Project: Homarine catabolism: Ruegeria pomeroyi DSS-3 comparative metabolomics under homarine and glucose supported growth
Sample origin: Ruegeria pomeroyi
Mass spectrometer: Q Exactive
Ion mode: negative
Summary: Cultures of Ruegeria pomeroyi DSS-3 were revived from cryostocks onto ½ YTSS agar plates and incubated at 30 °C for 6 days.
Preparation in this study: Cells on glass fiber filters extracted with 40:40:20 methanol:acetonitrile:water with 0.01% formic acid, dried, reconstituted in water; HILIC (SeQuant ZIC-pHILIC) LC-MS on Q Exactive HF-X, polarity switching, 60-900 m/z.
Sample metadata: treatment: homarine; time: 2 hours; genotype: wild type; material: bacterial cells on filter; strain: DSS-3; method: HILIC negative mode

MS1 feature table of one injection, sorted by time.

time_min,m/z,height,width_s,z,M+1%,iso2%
0.09,112.998,4.3e5,4,-,-,-
0.09,96.055,3.9e5,5,-,-,-
0.09,87.019,3.9e5,4,-,-,-
0.09,115.920,3.6e5,8,-,-,-
0.09,124.014,3.2e5,4,-,-,-
0.09,73.028,3.0e5,76,-,-,-
0.09,115.039,2.5e5,5,-,-,-
0.09,129.055,1.4e5,6,-,-,-
0.09,84.044,1.3e5,7,-,-,-
0.09,92.049,1.2e5,37,-,-,-
0.09,101.982,1.0e5,4,-,-,-
0.09,127.039,9.6e4,5,-,-,-
0.09,143.070,6.3e4,9,-,-,-
0.09,135.043,5.4e4,5,-,-,-
0.14,281.249,1.8e5,7,-,-,-
0.14,124.087,4.5e4,22,-,-,-
0.16,87.008,1.7e5,5,-,-,-
0.16,112.014,1.6e5,38,-,-,-
0.16,122.071,4.6e4,6,-,-,-
0.17,117.018,1.7e5,16,-,-,-
0.17,87.044,1.6e5,96,-,-,-
0.17,336.327,1.3e5,58,-,-,-
0.17,165.019,6.5e4,12,-,-,-
0.22,61.016,1.1e5,15,-,-,-
0.22,61.998,6.5e4,6,-,-,-
0.22,174.078,6.0e4,18,-,-,-
0.22,210.078,5.4e4,14,-,-,-
0.22,156.056,5.3e4,12,-,-,-
0.22,184.062,4.2e4,16,-,-,-
0.22,206.163,3.7e4,21,-,-,-
0.24,258.921,3.6e4,7,-,-,-
0.27,61.017,1.8e5,13,-,-,-
0.27,183.067,6.0e4,16,-,-,-
0.27,139.050,5.3e4,17,-,-,-
0.31,124.051,1.9e5,37,-,-,-
0.31,69.008,1.2e5,7,-,-,-
0.31,135.067,1.1e5,12,-,-,-
0.31,109.051,5.5e4,24,-,-,-
0.31,151.062,4.9e4,18,-,-,-
0.31,140.046,4.7e4,55,-,-,-
0.31,137.046,4.5e4,10,-,-,-
0.31,164.082,4.2e4,12,-,-,-
0.31,170.996,4.2e4,13,-,-,-
0.31,135.030,4.1e4,20,-,-,-
0.32,98.948,4.1e5,13,-,-,-
0.34,134.071,1.1e5,11,-,-,-
0.34,225.089,4.8e4,16,-,-,-
0.36,108.019,1.0e5,26,-,-,-
0.36,107.037,4.2e4,32,-,-,-
0.42,111.055,2.0e5,25,-,-,-
0.42,115.006,4.0e4,6,-,-,-
0.46,76.011,5.0e4,33,-,-,-
0.49,100.945,1.5e5,33,-,-,-
0.52,123.067,7.1e4,20,-,-,-
0.54,250.145,7.0e4,43,-,-,-
0.56,146.965,7.5e4,48,-,-,-
0.56,135.970,3.4e4,27,-,-,-
0.57,96.969,3.5e4,22,-,-,-
0.59,61.017,1.1e5,11,-,-,-
0.59,61.036,9.5e4,16,-,-,-
0.59,78.918,3.6e4,17,-,-,-
0.60,61.016,1.1e5,16,-,-,-
0.60,61.115,9.3e4,18,-,-,-
0.60,238.128,5.8e4,72,-,-,-
0.60,241.217,4.3e4,34,-,-,-
0.60,227.016,3.7e4,8,-,-,-
0.60,258.921,3.7e4,57,-,-,-
0.60,61.009,3.5e4,15,-,-,-
0.64,61.004,3.8e4,13,-,-,-
0.64,61.027,3.8e4,7,-,-,-
0.65,112.984,1.8e5,77,-,-,-
0.65,155.035,3.7e4,7,-,-,-
0.67,80.916,3.4e4,8,-,-,-
0.69,61.026,5.5e4,34,-,-,-
0.72,186.078,1.7e5,16,-,-,-
0.72,90.009,1.3e5,6,-,-,-
0.72,198.078,1.0e5,10,-,-,-
0.72,162.078,8.4e4,19,-,-,-
0.72,89.013,6.8e4,12,-,-,-
0.72,184.062,6.6e4,17,-,-,-
0.72,216.089,6.4e4,20,-,-,-
0.72,148.062,5.3e4,14,-,-,-
0.72,84.044,4.8e4,32,-,-,-
0.72,133.040,4.8e4,6,-,-,-
0.72,164.082,3.6e4,16,-,-,-
0.74,61.004,3.9e4,9,-,-,-
0.74,206.046,3.8e4,69,-,-,-
0.75,117.018,8.3e4,40,-,-,-
0.77,227.007,3.7e4,9,-,-,-
0.79,100.945,1.6e5,22,-,-,-
0.79,146.024,4.7e4,50,-,-,-
0.83,108.995,4.0e4,23,-,-,-
0.87,198.078,6.9e4,12,-,-,-
0.87,92.032,5.0e4,4,-,-,-
0.87,108.038,3.5e4,7,-,-,-
0.88,131.035,1.8e5,10,-,-,-
0.88,175.062,1.2e5,10,-,-,-
0.88,190.073,6.5e4,11,-,-,-
0.88,158.071,5.1e4,7,-,-,-
0.88,174.078,4.9e4,12,-,-,-
0.88,135.055,4.5e4,8,-,-,-
0.88,164.046,4.5e4,20,-,-,-
0.88,150.030,3.9e4,13,-,-,-
0.88,132.019,3.9e4,9,-,-,-
0.88,204.089,3.4e4,8,-,-,-
0.91,104.024,4.7e4,23,-,-,-
0.91,99.055,3.6e4,36,-,-,-
0.93,160.062,4.0e4,8,-,-,-
0.95,311.169,6.4e4,103,-,-,-
0.95,61.005,4.2e4,10,-,-,-
0.95,265.157,3.7e4,26,-,-,-
0.97,85.028,1.6e5,66,-,-,-
1.00,98.035,4.3e4,16,-,-,-
1.02,339.200,3.5e4,21,-,-,-
1.03,173.957,4.9e4,46,-,-,-
1.05,186.078,1.0e5,13,-,-,-
1.05,173.082,9.5e4,13,-,-,-
1.05,123.066,6.8e4,3,-,-,-
1.08,122.967,5.1e4,64,-,-,-
1.08,118.926,4.1e4,8,-,-,-
1.08,61.004,4.0e4,10,-,-,-
1.08,115.006,3.8e4,24,-,-,-
1.10,185.154,3.4e4,13,-,-,-
1.13,226.988,3.7e4,6,-,-,-
1.15,121.051,3.2e5,6,-,-,-
1.15,163.062,2.0e5,13,-,-,-
1.15,202.073,7.9e4,5,-,-,-
1.15,133.040,7.7e4,11,-,-,-
1.15,61.036,7.6e4,15,-,-,-
1.15,225.089,5.8e4,15,-,-,-
1.15,173.046,5.8e4,23,-,-,-
1.15,160.051,5.0e4,6,-,-,-
1.15,216.089,4.6e4,4,-,-,-
1.15,61.026,4.5e4,35,-,-,-
1.15,174.078,4.3e4,7,-,-,-
1.15,110.043,3.8e4,28,-,-,-
1.15,164.034,3.7e4,35,-,-,-
1.15,118.004,3.5e4,11,-,-,-
1.16,61.017,1.3e5,17,-,-,-
1.16,160.062,4.5e4,11,-,-,-
1.16,232.924,4.3e4,40,-,-,-
1.16,98.035,3.7e4,18,-,-,-
1.18,108.019,1.0e5,5,-,-,-
1.18,104.024,3.9e4,15,-,-,-
1.18,84.027,3.8e4,9,-,-,-
1.19,61.016,1.4e5,11,-,-,-
1.19,123.901,4.2e4,70,-,-,-
1.21,100.945,1.5e5,21,-,-,-
1.22,165.040,7.9e4,10,-,-,-
1.24,129.030,3.5e4,25,-,-,-
1.25,611.255,2.2e5,12,1,30,-
1.25,481.035,4.6e4,9,-,-,-
1.25,206.163,4.1e4,45,-,-,-
1.25,683.276,3.8e4,10,-,-,-
1.25,415.057,3.8e4,9,-,-,-
1.27,298.943,3.3e5,9,-,-,-
1.27,401.027,1.2e5,9,-,-,-
1.29,351.045,3.8e5,8,1,10,-
1.29,315.064,1.6e5,8,-,-,-
1.29,417.023,1.4e5,11,-,-,-
1.29,61.115,9.2e4,21,-,-,-
1.29,381.021,4.1e4,8,-,-,-
1.29,133.059,3.9e4,15,-,-,-
1.30,567.229,3.2e5,15,1,30,-
1.30,301.048,2.5e5,8,1,14,-
1.30,365.060,1.2e5,8,-,-,-
1.30,84.019,4.8e4,7,-,-,-
1.30,165.077,4.1e4,30,-,-,-
1.30,331.059,3.5e4,6,-,-,-
1.32,293.176,1.9e5,22,-,-,-
1.32,287.032,1.2e5,7,-,-,-
1.32,248.080,5.1e4,57,-,-,-
1.32,197.154,4.3e4,9,-,-,-
1.33,337.015,8.4e4,10,-,-,-
1.33,381.056,4.8e4,5,-,-,-
1.35,353.010,1.7e5,11,-,-,-
1.35,237.035,1.5e5,8,-,-,-
1.35,224.056,6.8e4,10,-,-,-
1.35,76.987,4.5e4,7,-,-,-
1.35,84.027,3.5e4,13,-,-,-
1.36,61.017,2.4e5,4,-,-,-
1.36,273.003,8.0e4,9,-,-,-
1.36,241.144,7.8e4,8,-,-,-
1.38,251.051,4.4e4,8,-,-,-
1.38,294.179,4.4e4,14,-,-,-
1.38,78.918,3.4e4,12,-,-,-
1.39,401.088,1.1e5,8,-,-,-
1.39,309.171,3.8e4,8,-,-,-
1.39,329.128,3.8e4,6,-,-,-
1.39,160.051,3.7e4,22,-,-,-
1.41,345.171,3.9e4,7,-,-,-
1.41,283.630,3.5e4,92,-,-,-
1.42,71.013,8.4e4,25,-,-,-
1.42,319.104,7.8e4,9,-,-,-
1.42,213.149,6.0e4,12,-,-,-
1.42,423.297,5.9e4,20,-,-,-
1.42,187.133,5.1e4,14,-,-,-
1.42,207.066,5.1e4,8,-,-,-
1.42,315.160,3.4e4,6,-,-,-
1.44,171.138,1.9e5,12,1,15,-
1.44,162.982,8.9e4,5,-,-,-
1.44,253.145,8.0e4,5,-,-,-
1.44,317.043,4.8e4,6,-,-,-
1.44,185.154,4.0e4,11,-,-,-
1.44,193.107,3.5e4,15,-,-,-
1.45,61.003,6.2e4,10,-,-,-
1.45,61.027,4.4e4,5,-,-,-
1.45,363.239,4.0e4,8,-,-,-
1.47,162.078,7.5e4,20,-,-,-
1.47,123.901,5.1e4,5,-,-,-
1.47,329.140,4.9e4,14,-,-,-
1.47,190.073,4.3e4,29,-,-,-
1.47,206.162,3.7e4,7,-,-,-
1.48,288.997,1.6e5,13,-,-,-
1.48,173.118,8.4e4,8,-,-,-
1.50,199.133,9.4e4,15,-,-,-
1.50,173.005,6.5e4,6,-,-,-
1.50,313.145,4.8e4,11,-,-,-
1.50,226.968,4.7e4,14,-,-,-
1.50,126.030,4.1e4,20,-,-,-
1.50,177.091,3.7e4,9,-,-,-
1.51,210.059,1.3e5,21,-,-,-
1.51,66.009,1.1e5,15,-,-,-
1.51,225.089,5.0e4,6,-,-,-
1.51,216.089,4.7e4,9,-,-,-
1.53,365.254,7.9e4,16,-,-,-
1.53,159.102,4.9e4,17,-,-,-
1.53,250.145,4.1e4,23,-,-,-
1.54,227.128,4.6e4,7,-,-,-
1.54,305.197,4.5e4,15,-,-,-
1.54,241.071,4.4e4,8,-,-,-
1.54,157.011,4.2e4,38,-,-,-
1.56,61.017,2.1e5,9,-,-,-
1.56,319.140,2.0e5,7,-,-,-
1.56,185.118,6.2e4,12,-,-,-
1.56,158.072,5.4e4,10,-,-,-
1.56,135.055,5.3e4,34,-,-,-
1.56,221.081,5.2e4,10,-,-,-
1.56,104.024,4.7e4,10,-,-,-
1.56,164.082,4.4e4,15,-,-,-
1.56,78.918,4.1e4,8,-,-,-
1.57,200.094,4.8e4,12,-,-,-
1.57,191.093,3.5e4,16,-,-,-
1.59,214.080,1.6e5,42,-,-,-
1.59,100.945,1.5e5,15,-,-,-
1.59,76.987,1.1e5,15,-,-,-
1.59,179.034,7.0e4,12,-,-,-
1.59,148.062,4.4e4,23,-,-,-
1.59,133.059,4.3e4,15,-,-,-
1.60,173.023,5.7e4,7,-,-,-
1.62,307.213,4.1e4,5,-,-,-
1.62,129.055,3.8e4,10,-,-,-
1.63,197.081,7.0e4,12,-,-,-
1.63,61.027,5.4e4,14,-,-,-
1.63,138.030,4.9e4,22,-,-,-
1.63,160.062,4.8e4,12,-,-,-
1.63,84.019,4.7e4,24,-,-,-
1.63,84.044,3.6e4,10,-,-,-
1.65,227.092,1.3e5,17,-,-,-
1.65,141.001,9.6e4,22,-,-,-
1.65,165.040,8.6e4,14,-,-,-
1.65,103.039,8.6e4,9,-,-,-
1.65,242.176,8.1e4,10,-,-,-
1.65,159.007,6.2e4,12,-,-,-
1.65,89.013,5.9e4,41,-,-,-
1.65,146.024,5.1e4,11,-,-,-
1.65,164.046,4.7e4,14,-,-,-
1.65,113.076,4.4e4,4,-,-,-
1.65,225.089,3.5e4,5,-,-,-
1.66,95.979,3.4e5,85,-,-,-
1.66,397.084,1.2e5,8,-,-,-
1.66,110.043,4.7e4,23,-,-,-
1.66,225.077,4.6e4,7,-,-,-
1.68,333.119,1.1e5,8,-,-,-
1.68,116.034,5.0e4,51,-,-,-
1.68,165.019,4.0e4,22,-,-,-
1.68,474.286,3.7e4,51,-,-,-
1.70,171.102,1.5e5,15,-,-,-
1.70,145.086,7.0e4,7,-,-,-
1.70,123.019,4.1e4,15,-,-,-
1.71,131.035,2.3e5,20,-,-,-
1.71,136.051,2.3e5,19,-,-,-
1.71,171.067,1.9e5,22,-,-,-
1.71,150.066,1.8e5,19,-,-,-
1.71,146.071,1.1e5,8,-,-,-
1.71,90.009,9.3e4,28,-,-,-
1.71,133.040,6.7e4,6,-,-,-
1.71,248.080,4.7e4,11,-,-,-
1.71,174.078,4.7e4,7,-,-,-
1.71,150.030,4.7e4,11,-,-,-
1.71,226.960,4.6e4,4,-,-,-
1.71,151.062,4.4e4,15,-,-,-
1.71,140.046,4.0e4,7,-,-,-
1.71,173.118,3.8e4,8,-,-,-
1.73,61.016,1.0e5,4,-,-,-
1.73,76.011,5.0e4,55,-,-,-
1.73,214.968,3.4e4,6,-,-,-
1.73,115.050,3.4e4,16,-,-,-
1.74,61.036,1.0e5,6,-,-,-
1.74,241.072,4.9e4,11,-,-,-
1.74,152.034,4.7e4,50,-,-,-
1.76,141.001,8.2e4,11,-,-,-
1.76,207.012,5.2e4,9,-,-,-
1.76,68.995,4.4e4,7,-,-,-
1.77,381.089,1.1e5,8,-,-,-
1.77,182.045,4.8e4,7,-,-,-
1.79,217.042,2.5e5,8,-,-,-
1.79,112.984,2.0e5,41,-,-,-
1.79,163.076,5.6e4,12,-,-,-
1.79,273.098,4.7e4,10,-,-,-
1.79,115.006,4.1e4,16,-,-,-
1.80,129.055,2.0e5,13,-,-,-
1.80,226.956,5.4e4,10,-,-,-
1.80,169.086,4.4e4,9,-,-,-
1.80,94.029,4.3e4,7,-,-,-
1.80,100.003,3.6e4,7,-,-,-
1.82,61.017,1.9e5,5,-,-,-
1.82,218.996,4.9e4,11,-,-,-
1.82,187.133,4.2e4,11,-,-,-
1.82,229.144,3.6e4,6,-,-,-
1.83,154.946,1.9e5,27,-,-,-
1.85,61.001,2.7e5,50,-,-,-
1.85,255.087,9.0e4,7,-,-,-
1.85,95.060,3.8e4,10,-,-,-
1.87,159.084,3.0e5,10,-,-,-
1.87,141.091,4.4e4,10,-,-,-
1.87,339.200,4.0e4,8,-,-,-
1.88,199.007,1.5e5,8,-,-,-
1.88,183.102,1.4e5,7,-,-,-
1.88,169.013,5.3e4,8,-,-,-
1.88,76.970,4.5e4,11,-,-,-
1.88,195.905,3.8e4,24,-,-,-
1.90,137.023,7.6e4,8,-,-,-
1.90,305.124,6.3e4,9,-,-,-
1.91,61.003,7.6e4,9,-,-,-
1.91,248.080,4.3e4,5,-,-,-
1.91,199.097,3.8e4,16,-,-,-
1.93,224.985,2.8e5,9,-,-,-
1.93,187.061,2.2e5,7,-,-,-
1.93,180.033,1.1e5,5,-,-,-
1.93,163.039,9.4e4,11,-,-,-
1.93,117.091,7.3e4,51,-,-,-
1.93,296.142,6.1e4,15,-,-,-
1.95,61.017,1.2e5,8,-,-,-
1.95,373.081,4.7e4,9,-,-,-
1.95,258.921,4.3e4,18,-,-,-
1.95,215.056,4.2e4,6,-,-,-
1.95,182.154,3.9e4,11,-,-,-
1.96,138.019,2.6e5,9,-,-,-
1.96,171.011,1.5e5,8,-,-,-
1.96,159.102,6.6e4,9,-,-,-
1.98,169.066,1.1e5,7,-,-,-
1.98,183.082,4.1e4,9,-,-,-
1.98,125.076,3.4e4,9,-,-,-
1.99,148.070,1.7e5,12,-,-,-
2.01,131.070,1.6e5,7,-,-,-
2.01,213.043,5.9e4,5,-,-,-
2.01,157.011,4.1e4,16,-,-,-
2.01,118.004,3.4e4,13,-,-,-
2.03,146.024,1.0e5,11,-,-,-
2.03,150.079,7.1e4,10,-,-,-
2.03,297.028,3.7e4,8,-,-,-
2.03,245.103,3.4e4,7,-,-,-
2.04,157.086,6.6e4,22,-,-,-
2.04,195.082,5.1e4,8,-,-,-
2.06,135.044,1.1e5,10,-,-,-
2.06,206.047,4.3e4,10,-,-,-
2.06,76.011,4.0e4,13,-,-,-
2.07,214.080,1.3e5,70,-,-,-
2.07,150.049,7.7e4,8,-,-,-
2.07,363.130,6.5e4,10,-,-,-
2.07,61.014,5.0e4,44,-,-,-
2.07,87.019,4.5e4,55,-,-,-
2.09,351.129,5.6e4,7,-,-,-
2.09,94.029,4.3e4,11,-,-,-
2.11,98.955,4.1e5,17,-,-,-
2.11,169.086,6.0e4,8,-,-,-
2.11,226.948,4.2e4,8,-,-,-
2.12,169.008,3.1e5,6,-,-,-
2.12,339.078,6.0e4,7,-,-,-
2.12,241.072,5.2e4,11,-,-,-
2.12,313.931,5.0e4,23,-,-,-
2.14,115.039,2.0e5,6,-,-,-
2.14,150.030,3.9e4,9,-,-,-
2.15,237.124,4.2e5,127,1,16,-
2.15,154.946,2.4e5,13,-,-,-
2.15,193.108,5.7e4,5,-,-,-
2.15,98.035,5.6e4,30,-,-,-
2.15,135.970,4.5e4,31,-,-,-
2.17,162.902,1.1e5,12,-,-,-
2.17,166.080,9.7e4,10,-,-,-
2.17,185.082,9.1e4,9,-,-,-
2.17,112.039,7.8e4,11,-,-,-
2.17,139.091,7.2e4,6,-,-,-
2.17,164.899,6.4e4,13,-,-,-
2.17,272.883,4.5e4,14,-,-,-
2.18,151.092,1.1e5,7,-,-,-
2.18,177.019,5.8e4,6,-,-,-
2.18,89.013,5.5e4,10,-,-,-
2.20,103.039,3.1e5,5,-,-,-
